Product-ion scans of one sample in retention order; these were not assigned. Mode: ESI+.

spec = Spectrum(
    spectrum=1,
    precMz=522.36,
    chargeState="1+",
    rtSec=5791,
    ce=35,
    msms={184.08: 3293, 185.05: 1681, 465.46: 842, 504.49: 1428, 505.43: 10000}
)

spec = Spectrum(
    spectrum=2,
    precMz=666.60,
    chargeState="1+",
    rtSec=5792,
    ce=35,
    msms={311.08: 3196, 397.43: 2964, 470.06: 3884, 478.23: 2625, 521.34: 7422, 536.30: 4888, 548.28: 2343, 592.36: 10000, 599.61: 2832, 608.88: 2627, 610.53: 3684, 623.51: 2900, 630.75: 3887, 634.23: 3970, 647.94: 5630, 648.73: 4438, 649.64: 5171, 656.85: 2861}
)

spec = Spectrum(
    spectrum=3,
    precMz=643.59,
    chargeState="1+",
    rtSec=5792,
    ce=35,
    msms={196.05: 1066, 277.19: 1383, 308.56: 2795, 335.42: 9331, 336.51: 1627, 351.28: 1247, 420.61: 1194, 441.23: 1069, 497.36: 1294, 543.35: 1334, 569.35: 1813, 585.17: 1151, 590.64: 1466, 596.93: 2993, 599.62: 1711, 608.19: 1848, 625.55: 10000, 643.85: 1289}
)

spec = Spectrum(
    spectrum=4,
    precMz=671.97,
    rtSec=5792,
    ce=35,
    msms={279.03: 1083, 341.37: 965, 351.35: 797, 352.93: 851, 389.43: 1263, 405.40: 966, 417.44: 1932, 419.42: 1608, 427.30: 947, 539.47: 809, 583.50: 1649, 608.45: 822, 611.39: 1566, 625.60: 1009, 635.47: 1000, 637.71: 1151, 653.45: 10000, 654.76: 1173}
)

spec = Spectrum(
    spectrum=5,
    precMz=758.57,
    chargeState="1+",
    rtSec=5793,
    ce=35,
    msms={281.47: 5469, 327.30: 3271, 352.40: 2842, 378.43: 7109, 435.44: 4060, 451.22: 4124, 466.15: 2839, 481.19: 3333, 487.52: 4214, 520.46: 3289, 583.51: 3372, 699.83: 6895, 713.48: 3054, 722.41: 5176, 723.63: 3318, 739.73: 10000, 740.69: 9438, 741.62: 4028}
)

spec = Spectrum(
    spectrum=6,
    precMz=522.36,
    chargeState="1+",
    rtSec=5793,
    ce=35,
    msms={184.07: 2849, 185.06: 789, 463.52: 490, 504.66: 1315, 505.43: 10000}
)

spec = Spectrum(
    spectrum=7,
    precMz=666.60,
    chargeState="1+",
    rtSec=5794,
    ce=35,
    msms={325.03: 667, 349.43: 706, 479.14: 702, 504.55: 646, 536.26: 732, 599.68: 1343, 603.57: 697, 606.41: 652, 610.57: 1482, 617.45: 733, 625.16: 637, 630.45: 681, 631.29: 962, 632.30: 1053, 635.25: 809, 646.23: 685, 648.57: 10000, 649.34: 3062}
)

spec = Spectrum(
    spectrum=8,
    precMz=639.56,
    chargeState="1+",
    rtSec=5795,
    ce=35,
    msms={333.26: 3662, 369.43: 969, 370.77: 1779, 371.60: 2520, 387.32: 853, 388.23: 4121, 389.20: 4714, 390.40: 6011, 405.43: 808, 406.80: 5464, 407.90: 1465, 604.20: 1366, 605.29: 872, 611.53: 2111, 612.54: 2118, 621.55: 2871, 622.44: 10000, 623.41: 2126}
)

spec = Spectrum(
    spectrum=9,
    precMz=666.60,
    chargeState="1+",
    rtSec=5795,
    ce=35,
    msms={327.13: 1818, 371.49: 1628, 423.51: 1744, 562.37: 1917, 563.32: 2173, 569.08: 1606, 594.25: 1985, 601.47: 2305, 605.45: 1615, 615.46: 1495, 619.60: 1555, 623.32: 2457, 624.59: 1919, 632.25: 1967, 636.71: 1941, 649.58: 1881, 650.41: 10000, 651.40: 2700}
)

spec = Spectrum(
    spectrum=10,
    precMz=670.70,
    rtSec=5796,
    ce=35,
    msms={275.53: 2188, 301.37: 1310, 335.45: 1398, 373.41: 1427, 427.30: 1755, 493.34: 1888, 496.29: 1594, 556.18: 2332, 567.43: 2156, 571.61: 2903, 596.53: 2825, 621.55: 1228, 624.29: 1317, 634.69: 6040, 638.67: 1517, 651.97: 1897, 652.65: 10000, 653.63: 3145}
)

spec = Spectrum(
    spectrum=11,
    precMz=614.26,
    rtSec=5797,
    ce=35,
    msms={271.58: 1718, 283.39: 1410, 307.22: 2808, 309.15: 1923, 415.25: 3740, 483.27: 1220, 491.08: 1532, 553.58: 2107, 555.25: 1354, 568.53: 1066, 569.82: 1181, 572.26: 8804, 573.34: 1382, 577.71: 1421, 578.58: 1137, 586.07: 1420, 595.74: 5439, 597.02: 10000}
)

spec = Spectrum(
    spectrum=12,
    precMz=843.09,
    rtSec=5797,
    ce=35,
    msms={268.90: 4084, 325.32: 3684, 349.34: 3633, 388.76: 4351, 419.42: 5127, 476.37: 5669, 525.31: 5962, 575.16: 3684, 591.31: 3760, 620.93: 4058, 631.28: 3728, 754.10: 4011, 782.76: 4395, 796.95: 7568, 806.05: 5068, 810.34: 3679, 811.51: 6060, 825.46: 10000}
)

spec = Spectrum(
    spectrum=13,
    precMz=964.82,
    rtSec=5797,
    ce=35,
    msms={307.19: 2336, 488.05: 1490, 489.46: 1335, 513.51: 1414, 618.70: 1703, 642.63: 1203, 648.20: 3340, 700.96: 1470, 712.63: 1267, 735.91: 3262, 756.56: 1370, 802.36: 1869, 810.84: 1342, 900.83: 1652, 904.63: 2964, 906.76: 2195, 946.32: 10000, 947.96: 1804}
)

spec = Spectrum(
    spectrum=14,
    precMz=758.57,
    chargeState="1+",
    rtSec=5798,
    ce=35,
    msms={407.53: 3997, 436.23: 2915, 467.19: 4631, 495.29: 2793, 497.59: 2622, 504.91: 3469, 508.34: 3547, 538.23: 4421, 592.75: 2744, 649.36: 2998, 697.60: 2620, 699.07: 9604, 709.29: 3594, 712.09: 10000, 722.45: 3884, 730.29: 5210, 739.89: 7227, 740.94: 4983}
)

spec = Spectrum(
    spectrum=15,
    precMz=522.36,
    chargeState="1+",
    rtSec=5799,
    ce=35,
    msms={183.99: 3965, 504.43: 10000}
)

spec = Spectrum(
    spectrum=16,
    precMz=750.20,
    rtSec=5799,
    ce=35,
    msms={287.15: 2041, 336.44: 1279, 405.27: 1333, 419.31: 1332, 479.40: 1676, 562.64: 2012, 589.22: 1367, 601.88: 1470, 649.58: 1223, 661.41: 2126, 687.34: 1569, 689.58: 1213, 703.61: 1332, 713.51: 3447, 714.39: 1360, 718.32: 1638, 731.69: 10000, 732.72: 2191}
)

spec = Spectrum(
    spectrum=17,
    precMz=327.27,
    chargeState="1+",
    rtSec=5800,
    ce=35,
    msms={110.95: 416, 214.15: 425, 228.14: 620, 250.30: 734, 282.18: 668, 309.37: 1305, 310.25: 10000}
)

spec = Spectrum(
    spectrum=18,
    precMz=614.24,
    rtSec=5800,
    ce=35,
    msms={305.32: 1628, 306.15: 2515, 307.24: 1982, 327.35: 1503, 333.40: 1754, 398.01: 2338, 407.13: 1964, 415.29: 3477, 555.23: 1959, 556.32: 1545, 567.77: 1844, 568.76: 2903, 572.24: 8750, 573.36: 3110, 579.04: 2095, 595.47: 7905, 596.39: 10000, 597.40: 9619}
)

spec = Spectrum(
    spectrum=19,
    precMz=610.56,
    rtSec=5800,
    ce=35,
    msms={267.13: 2725, 283.25: 2590, 347.38: 3438, 355.03: 4587, 371.50: 1570, 379.47: 2969, 403.55: 1542, 437.82: 1815, 439.42: 1521, 473.45: 2028, 475.31: 1365, 543.60: 2347, 561.20: 2686, 564.63: 2573, 575.13: 6440, 578.89: 1364, 592.53: 10000, 593.21: 1361}
)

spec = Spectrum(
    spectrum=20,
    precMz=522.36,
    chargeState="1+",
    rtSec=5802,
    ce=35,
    msms={184.06: 3442, 504.39: 10000}
)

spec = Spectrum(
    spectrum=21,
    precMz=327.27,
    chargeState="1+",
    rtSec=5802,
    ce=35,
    msms={214.20: 462, 228.12: 585, 250.24: 795, 282.27: 1038, 292.19: 420, 309.34: 739, 310.24: 10000}
)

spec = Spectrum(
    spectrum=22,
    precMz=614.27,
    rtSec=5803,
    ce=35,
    msms={270.69: 1057, 306.42: 1092, 307.30: 2766, 309.09: 1262, 333.46: 1786, 415.16: 2013, 429.11: 1882, 547.23: 1533, 554.47: 950, 555.44: 1108, 568.81: 2395, 572.30: 10000, 573.31: 1465, 578.96: 1112, 586.32: 1432, 595.47: 2074, 596.68: 5381, 597.36: 8345}
)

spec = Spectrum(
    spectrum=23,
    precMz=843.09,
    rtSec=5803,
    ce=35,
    msms={347.44: 1599, 377.17: 1621, 474.46: 1826, 568.28: 1522, 591.45: 1517, 609.13: 2083, 639.61: 1573, 657.59: 2993, 755.82: 1943, 793.78: 3477, 795.99: 1846, 796.82: 1716, 797.73: 2029, 808.29: 4485, 810.16: 1770, 811.46: 3330, 824.65: 6509, 825.52: 10000}
)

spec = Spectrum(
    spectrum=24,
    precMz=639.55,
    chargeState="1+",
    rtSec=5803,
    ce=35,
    msms={333.38: 1299, 371.21: 1478, 372.19: 2129, 386.97: 1534, 388.50: 883, 389.34: 4863, 390.24: 3069, 406.24: 882, 407.00: 2939, 407.90: 972, 591.25: 1016, 594.63: 895, 605.28: 950, 611.24: 1534, 612.54: 3203, 621.56: 4604, 622.57: 10000, 623.74: 1241}
)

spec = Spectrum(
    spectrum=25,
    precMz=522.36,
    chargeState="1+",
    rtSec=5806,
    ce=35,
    msms={184.05: 3506, 504.42: 10000}
)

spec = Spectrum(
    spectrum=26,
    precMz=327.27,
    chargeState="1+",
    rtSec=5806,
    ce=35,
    msms={129.97: 457, 213.05: 453, 214.08: 523, 228.14: 695, 250.24: 746, 282.20: 540, 292.27: 503, 309.41: 1353, 310.24: 10000}
)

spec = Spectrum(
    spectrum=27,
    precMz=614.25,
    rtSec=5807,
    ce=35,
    msms={283.25: 643, 307.40: 1064, 415.25: 1840, 513.25: 699, 529.39: 865, 551.23: 1086, 553.75: 1077, 554.61: 1166, 565.01: 1438, 567.55: 1165, 572.32: 3613, 573.24: 2761, 577.85: 1425, 578.69: 1688, 591.83: 655, 595.41: 3767, 596.23: 3572, 597.36: 10000}
)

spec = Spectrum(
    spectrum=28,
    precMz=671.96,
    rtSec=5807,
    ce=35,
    msms={247.23: 955, 265.13: 1102, 315.20: 753, 399.11: 478, 409.37: 426, 419.32: 996, 427.39: 414, 451.01: 799, 503.36: 713, 567.47: 526, 584.71: 411, 586.49: 424, 611.92: 617, 613.60: 1070, 635.14: 663, 635.89: 621, 653.51: 10000, 654.44: 1133}
)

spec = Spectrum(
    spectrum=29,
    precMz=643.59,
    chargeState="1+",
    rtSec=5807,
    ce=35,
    msms={265.03: 505, 265.70: 581, 335.50: 1906, 336.42: 700, 337.50: 1008, 371.20: 605, 373.16: 605, 437.30: 558, 445.60: 579, 459.33: 10000, 532.51: 581, 563.58: 699, 577.03: 682, 581.14: 639, 603.15: 515, 609.07: 2510, 626.31: 3064, 627.35: 5854}
)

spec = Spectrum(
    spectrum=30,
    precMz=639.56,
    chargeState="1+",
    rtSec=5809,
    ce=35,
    msms={218.93: 610, 311.32: 891, 313.31: 598, 369.41: 1484, 371.44: 1648, 387.20: 5483, 389.24: 10000, 391.26: 906, 406.90: 6733, 523.23: 1013, 551.31: 1388, 563.32: 722, 565.51: 1050, 579.07: 1686, 603.55: 621, 611.61: 4084, 621.50: 9854, 622.51: 728}
)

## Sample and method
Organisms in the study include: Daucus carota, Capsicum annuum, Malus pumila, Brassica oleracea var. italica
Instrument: LTQ-FT (Thermo Fisher Scientific)
Sample: tissue: peeled fruit; organism: Citrus unshiu; isolate: KDRI2022_SE62_KP010
Project: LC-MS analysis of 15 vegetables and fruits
